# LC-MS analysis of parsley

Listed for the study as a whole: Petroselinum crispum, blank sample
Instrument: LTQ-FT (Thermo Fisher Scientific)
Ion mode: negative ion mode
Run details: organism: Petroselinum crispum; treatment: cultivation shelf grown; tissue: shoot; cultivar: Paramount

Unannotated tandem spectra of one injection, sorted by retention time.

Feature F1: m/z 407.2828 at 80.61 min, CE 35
peak_mz	Relative
311.0510	0.04
329.3458	0.03
343.3303	0.12
361.2214	0.06
389.3716	1.00

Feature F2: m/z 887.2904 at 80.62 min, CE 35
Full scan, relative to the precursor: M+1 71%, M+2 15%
peak_mz	Relative
309.3395	0.07
338.2694	0.07
353.0921	0.39
371.2385	0.37
439.0959	0.08
469.2653	0.10
471.5482	0.21
481.2980	0.21
499.3164	0.57
515.3502	0.24
572.2881	0.08
608.3199	0.08
663.4249	0.14
674.8541	0.14
675.5717	0.10
692.9089	1.00
850.4771	0.11
869.2928	0.10

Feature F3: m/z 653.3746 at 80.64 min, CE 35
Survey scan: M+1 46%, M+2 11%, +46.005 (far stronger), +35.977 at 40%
peak_mz	Relative
234.9972	0.09
287.1894	0.05
305.1649	0.03
397.2598	1.00
415.3016	0.35
607.2157	0.02
635.3716	0.02

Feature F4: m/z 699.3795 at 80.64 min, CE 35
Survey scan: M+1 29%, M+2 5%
peak_mz	Relative
255.0659	0.03
399.1747	0.05
447.7762	0.02
508.1994	0.02
536.4072	0.02
560.7333	0.04
611.2670	0.02
632.3813	0.03
633.5037	0.02
647.4833	0.02
654.2603	0.26
655.3119	1.00
657.3356	0.03
659.5787	0.02
671.7830	0.03

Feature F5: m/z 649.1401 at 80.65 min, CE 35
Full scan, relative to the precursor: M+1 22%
peak_mz	Relative
343.1740	0.05
408.4689	0.04
448.1903	0.02
487.6646	0.05
507.2594	0.02
525.2934	0.05
544.3608	0.04
545.3408	0.04
549.4483	0.04
551.3049	0.04
560.9992	0.02
574.7770	0.04
575.4824	0.03
605.2582	1.00
620.3508	0.03
634.2786	0.04
643.1774	0.02

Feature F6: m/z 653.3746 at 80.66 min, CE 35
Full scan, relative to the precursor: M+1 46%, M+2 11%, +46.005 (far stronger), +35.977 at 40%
peak_mz	Relative
235.0170	0.08
255.2746	0.04
262.9955	0.08
287.2674	0.07
305.1519	0.11
305.9659	0.12
330.0047	0.05
362.1283	0.04
397.2274	1.00
398.1833	0.60
415.3130	0.19
416.2626	0.38
422.1833	0.04
562.3879	0.04
566.6590	0.06
608.4879	0.06
618.3931	0.06
636.0679	0.07

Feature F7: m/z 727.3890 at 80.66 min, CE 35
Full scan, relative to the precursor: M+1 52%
peak_mz	Relative
259.0673	0.62
291.2769	0.60
297.2446	0.85
329.3278	0.64
386.2605	0.80
433.0703	0.60
458.2873	0.55
467.7085	0.40
485.2695	0.50
533.2901	0.48
551.4456	0.99
607.5930	0.44
658.6001	1.00
681.4782	0.75
682.6729	0.75
691.7153	0.56
708.5703	0.95
709.3211	0.79

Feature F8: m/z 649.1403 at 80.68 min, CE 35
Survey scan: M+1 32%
peak_mz	Relative
281.3418	0.03
443.4482	0.02
446.6547	0.03
471.4743	0.10
517.3901	0.02
533.1870	0.03
584.5196	0.02
586.4457	0.02
590.6912	0.05
602.8710	0.03
605.2872	1.00
613.1107	0.06
617.5010	0.02
630.1358	0.03
631.4180	0.15

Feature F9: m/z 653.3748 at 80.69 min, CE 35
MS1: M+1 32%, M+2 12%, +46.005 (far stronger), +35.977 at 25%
peak_mz	Relative
235.0118	0.03
254.0330	0.03
287.2329	0.08
305.3356	0.08
306.3134	0.09
321.1247	0.03
323.2863	0.03
391.8447	0.04
397.1776	1.00
398.2332	0.81
415.2007	0.54
416.3162	0.48
570.1377	0.05
590.9956	0.04
592.0674	0.06
608.3746	0.15
635.8006	0.12
638.3241	0.04

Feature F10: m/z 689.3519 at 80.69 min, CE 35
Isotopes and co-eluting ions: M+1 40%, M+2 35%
peak_mz	Relative
276.9429	0.04
305.0764	0.07
353.1769	0.03
397.2496	1.00
415.3787	0.19
452.3113	0.02
531.6063	0.03
557.4568	0.03
599.9250	0.05
609.5049	0.02
615.7220	0.02
631.4133	0.03
642.9532	0.09
643.8300	0.02
645.4108	0.06
653.2406	0.49
655.7188	0.07
671.2599	0.16

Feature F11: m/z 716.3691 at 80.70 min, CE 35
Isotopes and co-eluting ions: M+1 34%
peak_mz	Relative
303.3255	0.11
369.8541	0.14
391.3176	0.33
413.1545	0.15
466.5361	0.17
509.4357	1.00
540.2073	0.19
551.3369	0.28
614.6714	0.35
617.6340	0.17
630.3220	0.22
631.6177	0.44
632.5129	0.77
668.7986	0.15
669.6943	0.45
697.9648	0.92
699.3170	0.14
700.4876	0.32

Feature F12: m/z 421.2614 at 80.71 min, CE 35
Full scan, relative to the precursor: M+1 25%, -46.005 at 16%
peak_mz	Relative
249.2238	0.03
279.0128	0.04
315.1908	0.05
321.3265	0.06
323.2950	0.05
325.3313	0.38
333.3502	0.02
336.3935	0.02
341.3905	0.12
357.2888	1.00
363.0345	0.02
375.1334	0.20
377.0777	0.08
403.3973	0.16

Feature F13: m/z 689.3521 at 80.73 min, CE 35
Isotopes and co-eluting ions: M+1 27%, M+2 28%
peak_mz	Relative
234.9619	0.04
297.1866	0.03
305.0847	0.11
379.3932	0.03
397.2736	1.00
415.3351	0.22
485.3580	0.03
569.5472	0.06
581.1541	0.03
601.7152	0.02
605.0929	0.03
643.2604	0.03
645.4216	0.05
653.2413	0.43
657.1570	0.06
671.1411	0.05
678.7415	0.04

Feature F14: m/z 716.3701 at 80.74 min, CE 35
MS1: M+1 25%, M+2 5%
peak_mz	Relative
343.1981	0.11
357.2642	0.09
372.4445	0.21
391.2676	0.23
479.3058	0.13
551.2574	0.12
569.5504	0.62
609.7345	0.39
631.4016	1.00
632.4625	0.20
636.6816	0.12
652.5926	0.13
669.6254	0.49
670.4211	0.42
679.5373	0.14
688.2438	0.17
695.8303	0.21
698.2852	0.16

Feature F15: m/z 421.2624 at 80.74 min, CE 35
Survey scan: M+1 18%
peak_mz	Relative
162.8820	0.02
195.2298	0.03
237.0885	0.02
243.0422	0.03
325.2913	0.62
328.6666	0.04
339.3344	0.29
343.3838	0.05
347.3435	0.04
349.2302	0.07
353.0630	0.04
357.3709	1.00
375.0679	0.60
377.2663	0.10
385.3855	0.03
403.3413	0.38
406.1496	0.03

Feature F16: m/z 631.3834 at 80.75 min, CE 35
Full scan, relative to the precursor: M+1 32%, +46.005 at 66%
peak_mz	Relative
201.1577	0.25
279.3295	0.29
445.3481	0.03
446.8588	0.15
455.5209	1.00
495.4672	0.04
497.4393	0.04
509.5203	0.49
523.4001	0.05
527.5630	0.10
551.3796	0.06
555.5316	0.36
567.5039	0.03
571.4227	0.07
589.2242	0.05
593.0101	0.04
612.8629	0.09
613.5513	0.21

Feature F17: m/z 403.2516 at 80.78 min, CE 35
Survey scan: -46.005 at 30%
peak_mz	Relative
186.9621	0.03
205.0008	0.03
233.2746	0.03
261.3036	0.03
273.0868	0.02
279.1808	0.02
289.0399	0.04
291.2004	0.03
321.2603	0.02
339.3459	0.98
343.2256	0.11
357.1775	1.00
367.2723	0.04
385.2001	0.34

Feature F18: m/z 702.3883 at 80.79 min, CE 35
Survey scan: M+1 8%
peak_mz	Relative
275.8310	0.04
295.2553	0.16
309.1617	0.05
335.8577	0.09
365.6860	0.11
391.4770	0.09
464.6616	0.10
632.6509	0.03
654.2853	0.21
655.4658	0.56
656.3304	1.00
657.5451	0.04
658.3797	0.04
668.1790	0.03
680.8419	0.04
683.9543	0.05
684.8565	0.08
685.4820	0.04

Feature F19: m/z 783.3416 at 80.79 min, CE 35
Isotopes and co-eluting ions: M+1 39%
peak_mz	Relative
452.1511	0.17
458.3033	0.15
484.4022	0.21
486.3803	0.18
499.4245	0.10
506.3445	0.13
513.0649	0.10
517.4724	0.11
518.2679	0.14
602.7289	0.28
653.3016	0.55
698.8878	0.23
737.1022	1.00
738.4448	0.67
739.3657	0.45
762.4549	0.20
765.2322	0.72
776.3648	0.09

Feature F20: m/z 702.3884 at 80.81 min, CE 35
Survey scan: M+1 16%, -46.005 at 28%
peak_mz	Relative
289.2201	0.07
309.3002	0.05
400.1517	0.06
445.2577	0.06
464.2502	0.26
466.1548	0.12
468.4723	0.05
570.2394	0.12
575.1465	0.08
605.0536	0.08
639.6281	0.05
654.4767	0.07
656.0477	1.00
658.4651	0.14
666.4392	0.06
673.5575	0.17
683.9157	0.15
690.9376	0.14

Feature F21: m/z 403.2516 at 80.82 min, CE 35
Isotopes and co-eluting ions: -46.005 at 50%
peak_mz	Relative
213.1442	0.04
275.2284	0.03
277.0190	0.03
299.1960	0.02
302.1084	0.03
316.2883	0.03
329.1756	0.07
335.1143	0.08
339.3318	0.97
341.4140	0.03
351.2050	0.03
357.1689	1.00
366.9055	0.03
384.7469	0.07
385.4107	0.26
386.2610	0.05
387.4085	0.09
388.1506	0.05

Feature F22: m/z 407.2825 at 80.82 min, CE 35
peak_mz	Relative
342.8624	0.03
361.2755	0.05
389.3671	1.00

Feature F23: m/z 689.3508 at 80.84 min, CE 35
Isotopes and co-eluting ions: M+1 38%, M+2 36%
peak_mz	Relative
287.2855	0.21
381.1547	0.40
383.2361	0.09
397.2996	1.00
399.2621	0.13
415.1497	0.49
416.1196	0.12
453.2970	0.09
504.4904	0.17
520.9466	0.13
549.1617	0.18
571.2364	0.12
572.9444	0.15
607.1962	0.17
647.0765	0.14
653.2565	0.75
654.4118	0.33
655.2719	0.24

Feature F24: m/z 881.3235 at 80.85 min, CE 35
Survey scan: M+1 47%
peak_mz	Relative
257.0563	0.10
341.1407	0.12
375.3664	0.18
487.3193	0.16
505.3533	0.11
586.5367	0.22
680.5920	0.16
688.4641	0.27
711.3657	0.13
722.1061	0.20
782.9371	0.12
821.5662	0.27
827.3803	0.28
831.2580	0.13
837.2705	1.00
839.3862	0.13
844.5420	0.18
863.0971	0.44

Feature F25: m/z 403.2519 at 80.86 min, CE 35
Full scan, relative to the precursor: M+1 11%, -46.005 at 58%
peak_mz	Relative
219.9015	0.02
225.0556	0.02
257.0406	0.02
302.2901	0.02
341.2238	0.26
359.2745	1.00
361.2484	0.03
387.3286	0.52
389.6962	0.04

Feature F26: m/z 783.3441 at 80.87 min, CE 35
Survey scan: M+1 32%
peak_mz	Relative
293.2101	0.18
300.1143	0.27
371.1653	0.14
416.4527	0.28
453.1519	0.11
545.3437	0.19
605.4879	0.29
653.1076	0.48
657.5421	0.11
661.2222	0.10
687.3098	0.22
699.2620	1.00
723.9009	0.50
724.6335	0.20
736.9010	0.87
739.3480	0.39
749.9331	0.21
765.5493	0.34

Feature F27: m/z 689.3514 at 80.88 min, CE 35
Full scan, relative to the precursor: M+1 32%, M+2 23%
peak_mz	Relative
277.2880	0.25
312.2090	0.08
336.3395	0.09
397.2632	0.58
398.3000	0.43
415.4424	0.14
474.3420	0.08
585.3212	0.11
605.8842	0.09
609.4622	0.16
612.2981	0.17
615.7885	0.07
644.3466	0.36
653.5770	0.24
654.2763	1.00
655.0610	0.14
671.4421	0.13
672.2912	0.07

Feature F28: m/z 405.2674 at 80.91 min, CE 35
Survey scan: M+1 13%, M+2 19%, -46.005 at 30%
peak_mz	Relative
231.2895	0.03
341.3555	0.36
347.2154	0.02
359.2574	1.00
377.3200	0.03
387.2686	0.24
389.4397	0.02

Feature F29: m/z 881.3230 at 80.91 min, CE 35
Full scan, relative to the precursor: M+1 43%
peak_mz	Relative
327.3157	0.50
534.5488	0.13
535.3867	0.42
553.8101	0.31
571.1947	0.46
587.2465	1.00
670.3439	0.24
673.5936	0.19
709.3826	0.20
717.2926	0.67
726.7122	0.15
792.8373	0.45
795.1223	0.26
835.7755	0.15
837.4040	0.54
844.4304	0.60
862.4616	0.33
863.3781	0.31

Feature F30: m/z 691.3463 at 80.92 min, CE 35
peak_mz	Relative
235.0258	0.07
280.2651	0.10
305.2083	0.11
397.2443	1.00
398.3804	0.11
415.3762	0.18
416.2830	0.32
463.2914	0.16
473.4741	0.07
481.3065	0.09
563.2878	0.09
615.0427	0.19
645.3697	0.08
647.2273	0.14
653.2919	0.28
654.2898	0.22
655.3158	0.09
673.3769	0.10

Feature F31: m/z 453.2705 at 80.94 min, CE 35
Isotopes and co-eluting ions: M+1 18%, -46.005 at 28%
peak_mz	Relative
407.4341	1.00
434.9067	0.05

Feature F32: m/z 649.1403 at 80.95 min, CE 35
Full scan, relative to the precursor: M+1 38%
peak_mz	Relative
311.1831	0.09
357.3213	0.04
399.4678	0.05
513.1309	0.06
525.3791	0.05
566.1586	0.17
568.0771	0.06
595.3293	0.04
603.3172	0.12
605.0833	0.09
606.2883	1.00
614.1236	0.06
616.0604	0.04
617.3383	0.06
618.5756	0.05
632.4600	0.13
634.4734	0.11
638.1343	0.04

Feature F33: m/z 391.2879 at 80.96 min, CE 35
peak_mz	Relative
345.1470	1.00
363.1527	0.02
373.4616	0.08

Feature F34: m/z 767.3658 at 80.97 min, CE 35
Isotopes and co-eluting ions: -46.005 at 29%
peak_mz	Relative
281.1402	0.16
305.9889	0.11
343.1397	0.12
427.4236	0.20
510.5234	0.24
545.2110	0.12
568.6689	0.33
569.4629	0.29
591.0324	0.15
639.9749	0.13
691.5204	0.31
698.9850	0.18
706.6419	0.43
720.5840	0.18
721.2133	0.68
722.4949	1.00
749.7717	0.65
750.5718	0.30

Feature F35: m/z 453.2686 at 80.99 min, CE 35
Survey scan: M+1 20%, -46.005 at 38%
peak_mz	Relative
407.3365	1.00
435.1448	0.07

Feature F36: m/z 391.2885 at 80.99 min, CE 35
peak_mz	Relative
327.3955	0.08
345.1953	1.00
372.9239	0.05

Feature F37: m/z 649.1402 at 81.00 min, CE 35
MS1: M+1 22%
peak_mz	Relative
271.2371	0.08
294.0387	0.13
355.3235	0.07
367.9727	0.19
385.0003	0.11
400.1524	0.11
447.4353	0.10
538.3451	0.06
551.5165	0.09
562.2756	0.06
587.5647	0.12
590.2079	0.06
604.9843	0.06
606.3199	1.00
613.1960	0.06
619.5135	0.09
631.5882	0.29
633.0989	0.13

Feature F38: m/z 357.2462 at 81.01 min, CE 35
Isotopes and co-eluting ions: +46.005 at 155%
peak_mz	Relative
171.0953	0.02
215.2485	0.02
237.2138	0.02
243.1833	0.06
245.1003	0.02
255.2302	0.03
257.1515	0.04
271.1363	0.06
273.0004	0.03
285.3355	0.06
293.0414	0.06
297.3005	0.09
299.2104	0.05
313.1847	0.05
323.2603	0.10
338.3736	0.05
339.2661	1.00
341.4102	0.10

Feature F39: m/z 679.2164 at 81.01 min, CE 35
peak_mz	Relative
309.2189	0.04
325.1657	0.02
397.1419	0.06
401.7216	0.03
441.1572	0.34
471.5688	0.05
485.1198	0.08
507.3152	0.02
515.1160	0.07
551.6663	0.02
635.3566	1.00
660.9269	0.13

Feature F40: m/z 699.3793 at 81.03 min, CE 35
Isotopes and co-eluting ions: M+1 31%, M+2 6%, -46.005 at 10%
peak_mz	Relative
397.2836	0.06
653.2479	1.00

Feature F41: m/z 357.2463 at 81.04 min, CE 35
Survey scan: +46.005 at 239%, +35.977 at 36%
peak_mz	Relative
185.0765	0.03
201.0026	0.04
215.1513	0.02
227.1229	0.02
243.2719	0.04
257.2004	0.05
259.2219	0.03
269.1519	0.02
271.1618	0.04
272.8712	0.02
285.1549	0.05
293.0150	0.06
299.2255	0.04
311.2836	0.03
313.2198	0.06
323.2390	0.14
339.3783	1.00
341.2943	0.12

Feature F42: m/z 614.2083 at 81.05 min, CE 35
peak_mz	Relative
217.1590	0.27
245.2328	0.44
287.2656	0.56
347.2744	0.50
355.2493	0.33
388.4065	0.34
415.4138	0.41
445.3442	0.52
493.3012	0.41
521.6187	0.44
527.9564	0.56
530.6769	1.00
546.2653	0.78
551.6077	0.46
568.4435	0.57
578.3532	0.37
596.4089	0.84
597.1783	0.67

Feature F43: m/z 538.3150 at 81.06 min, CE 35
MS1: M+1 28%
peak_mz	Relative
191.0875	0.03
260.1246	0.03
375.0164	0.03
376.4269	0.03
396.1375	0.03
478.4611	1.00
492.2843	0.10
494.2486	0.03
502.1173	0.02
522.3952	0.03
523.4898	0.03

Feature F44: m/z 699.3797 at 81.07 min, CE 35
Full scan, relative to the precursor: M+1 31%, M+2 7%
peak_mz	Relative
397.2281	0.09
653.2466	1.00

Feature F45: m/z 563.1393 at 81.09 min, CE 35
peak_mz	Relative
269.1057	1.00
311.1594	0.04
431.3442	0.18
443.3414	0.03
545.5358	0.03

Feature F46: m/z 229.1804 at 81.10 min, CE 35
peak_mz	Relative
94.9332	0.03
117.0814	0.03
152.0234	0.03
155.0597	0.05
157.0923	0.02
171.0479	0.68
174.1435	0.11
180.9777	0.10
183.0908	0.57
184.0774	0.03
185.0611	0.34
186.9444	0.03
196.9054	0.03
201.1013	0.04
209.2398	0.21
211.1068	1.00

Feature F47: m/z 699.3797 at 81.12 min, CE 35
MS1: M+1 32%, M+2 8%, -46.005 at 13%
peak_mz	Relative
210.8425	0.02
234.8322	0.03
442.4026	0.02
547.9866	0.02
552.7725	0.03
616.6389	0.03
653.0948	0.08
654.2781	1.00
663.5414	0.04
682.2902	0.07
683.8458	0.08

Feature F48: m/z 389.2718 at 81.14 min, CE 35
peak_mz	Relative
170.9607	0.05
187.0496	0.04
274.2896	0.02
343.2489	0.10
371.3451	1.00
372.2962	0.08
373.2829	0.11

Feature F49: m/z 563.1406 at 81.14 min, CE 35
peak_mz	Relative
269.0995	1.00
431.1799	0.15
443.2079	0.03
502.6064	0.02
517.0447	0.02

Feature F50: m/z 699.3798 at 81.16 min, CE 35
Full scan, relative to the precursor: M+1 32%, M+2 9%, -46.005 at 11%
peak_mz	Relative
223.2277	0.08
321.2131	0.04
391.7545	0.05
432.1998	0.04
435.4530	0.04
517.2318	0.08
548.0379	0.09
562.6208	0.05
575.3973	0.04
608.6551	0.07
642.4033	0.03
653.2684	0.06
654.2463	1.00
668.2826	0.07
669.1428	0.09
679.7844	0.05
682.7609	0.06
685.6502	0.09

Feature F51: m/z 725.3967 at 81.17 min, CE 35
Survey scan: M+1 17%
peak_mz	Relative
255.2816	0.03
308.2092	0.10
397.1598	0.08
469.5381	0.04
531.2867	1.00
545.6996	0.05
553.1992	0.15
575.6839	0.05
641.1075	0.11
641.9266	0.07
651.1828	0.05
661.3119	0.09
679.3209	0.83
681.2189	0.06
689.7085	0.04
706.3137	0.04
707.5912	0.19
709.6752	0.05

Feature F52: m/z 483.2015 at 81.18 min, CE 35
peak_mz	Relative
152.9177	0.31
213.0420	0.28
224.0369	0.21
233.1469	0.20
282.0666	0.17
283.1236	0.15
297.1296	0.17
335.3237	1.00
341.2384	0.22
381.1708	0.22
393.6870	0.38
403.4718	0.19
411.3822	0.25
429.3719	0.45
436.8746	0.76
439.2129	0.20
447.2577	0.32
464.7780	0.98

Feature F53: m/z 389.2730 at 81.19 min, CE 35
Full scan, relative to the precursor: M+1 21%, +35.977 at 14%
peak_mz	Relative
205.0776	0.05
343.1860	0.07
353.3823	0.03
371.3523	1.00
372.4327	0.15
373.2977	0.11

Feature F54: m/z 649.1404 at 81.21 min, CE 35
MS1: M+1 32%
peak_mz	Relative
379.4291	0.03
385.2220	0.02
393.8533	0.02
448.4550	0.03
580.2075	0.04
590.4774	0.07
595.4261	0.03
603.2205	0.02
605.2010	1.00
621.4459	0.03
630.6959	0.05
631.4953	0.03

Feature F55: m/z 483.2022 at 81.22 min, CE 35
peak_mz	Relative
152.8802	0.15
231.1455	0.14
255.2794	0.80
303.0436	0.12
311.1912	0.15
335.2121	1.00
356.9964	0.25
380.9960	0.16
419.2854	0.27
429.8327	0.14
437.2594	0.67
439.1526	0.51
439.9363	0.14
447.3441	0.20
448.3855	0.30
455.3179	0.15
464.1952	0.45
465.3059	0.49

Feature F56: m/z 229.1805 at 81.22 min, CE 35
peak_mz	Relative
114.9723	0.13
129.0835	0.04
140.0471	0.03
156.9395	0.10
161.0916	0.03
167.1054	0.10
169.0087	0.10
171.1860	0.55
174.1252	0.05
182.9801	0.30
185.0598	0.33
186.9886	0.05
199.0136	0.05
201.1220	0.10
201.9934	0.03
209.0885	0.18
211.0589	1.00
213.0912	0.20

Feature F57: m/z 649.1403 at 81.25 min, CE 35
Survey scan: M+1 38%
peak_mz	Relative
239.0093	0.02
327.3269	0.03
447.1908	0.02
478.3666	0.03
602.9482	0.03
605.2797	1.00
630.3087	0.03
631.3867	0.08

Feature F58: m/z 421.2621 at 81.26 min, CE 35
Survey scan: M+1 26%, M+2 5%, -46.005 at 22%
peak_mz	Relative
152.9065	0.03
185.0260	0.04
238.8135	0.04
259.0481	0.04
271.1154	0.04
283.1332	0.05
293.2674	0.03
325.2804	0.24
329.3332	0.11
339.2376	0.38
340.0061	0.03
341.0492	0.05
357.3736	1.00
375.1254	0.27
384.8900	0.06
391.3050	0.06
402.3407	0.03
403.2935	0.08

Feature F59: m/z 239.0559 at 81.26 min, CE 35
peak_mz	Relative
107.0837	0.04
116.9262	0.23
118.9905	0.06
127.1213	0.05
134.0922	0.03
135.0824	0.14
139.0056	0.05
148.9126	0.84
163.0988	0.08
166.9161	0.05
179.1282	0.09
192.7877	0.52
195.0942	0.65
205.0593	0.04
211.1082	1.00
221.1099	0.69
223.1442	0.03
224.1402	0.08

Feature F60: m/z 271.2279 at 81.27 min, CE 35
peak_mz	Relative
209.1853	0.36
225.1278	1.00
227.0614	0.12
229.0363	0.04
251.1255	0.04
253.1898	0.46
255.0956	0.08
